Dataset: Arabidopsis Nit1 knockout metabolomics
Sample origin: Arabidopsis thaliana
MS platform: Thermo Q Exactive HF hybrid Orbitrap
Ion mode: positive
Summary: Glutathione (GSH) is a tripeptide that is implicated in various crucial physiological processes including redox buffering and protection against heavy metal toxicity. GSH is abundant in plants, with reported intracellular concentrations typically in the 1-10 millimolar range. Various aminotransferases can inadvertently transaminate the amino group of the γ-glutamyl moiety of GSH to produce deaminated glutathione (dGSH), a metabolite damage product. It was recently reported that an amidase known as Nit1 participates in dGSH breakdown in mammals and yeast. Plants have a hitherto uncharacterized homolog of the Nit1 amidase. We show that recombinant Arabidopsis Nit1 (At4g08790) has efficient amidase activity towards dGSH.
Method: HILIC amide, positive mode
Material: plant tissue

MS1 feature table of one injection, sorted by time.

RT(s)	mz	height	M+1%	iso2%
496	100.0758	7.4e6	-	-
496	388.1354	6.9e6	18	-
496	170.1653	3.9e6	13	-
496	70.0652	2.2e6	-	-
496	289.1220	2.0e6	-	-
496	207.0802	1.2e6	-	-
497	124.0870	4.1e6	-	-
497	176.1051	3.0e6	-	-
497	139.0867	2.0e6	-	-
497	152.0568	1.9e6	-	-
497	125.0710	1.5e6	-	-
497	146.1653	1.1e6	-	-
497	97.0761	1.1e6	-	-
497	164.0919	8.9e5	-	-
498	85.0284	2.3e6	-	-
498	312.1305	2.0e6	-	-
498	233.1210	1.7e6	28	-
498	254.1137	4.4e6	10	-
498	517.2243	2.5e6	18	-
498	251.1062	2.4e6	-	-
498	143.0817	1.0e6	-	-
498	225.1165	1.0e6	-	-
499	176.0919	2.7e6	-	-
499	400.1452	3.8e6	-	-
499	238.0922	2.3e6	-	-
499	259.0815	4.3e6	12	-
499	263.0876	4.1e6	-	-
499	462.1822	4.0e6	-	-
499	256.1023	3.6e6	14	-
499	307.1026	3.1e6	11	-
499	342.1398	3.0e6	16	-
499	99.0442	2.9e6	-	-
499	358.1349	1.7e6	-	-
499	109.0285	1.6e6	-	-
499	527.1585	1.3e6	28	-
499	347.0952	1.2e6	-	-
499	363.0688	1.0e6	-	-
499	580.2087	1.0e6	-	-
499	271.0815	9.2e5	-	-
500	198.0973	6.3e6	7	-
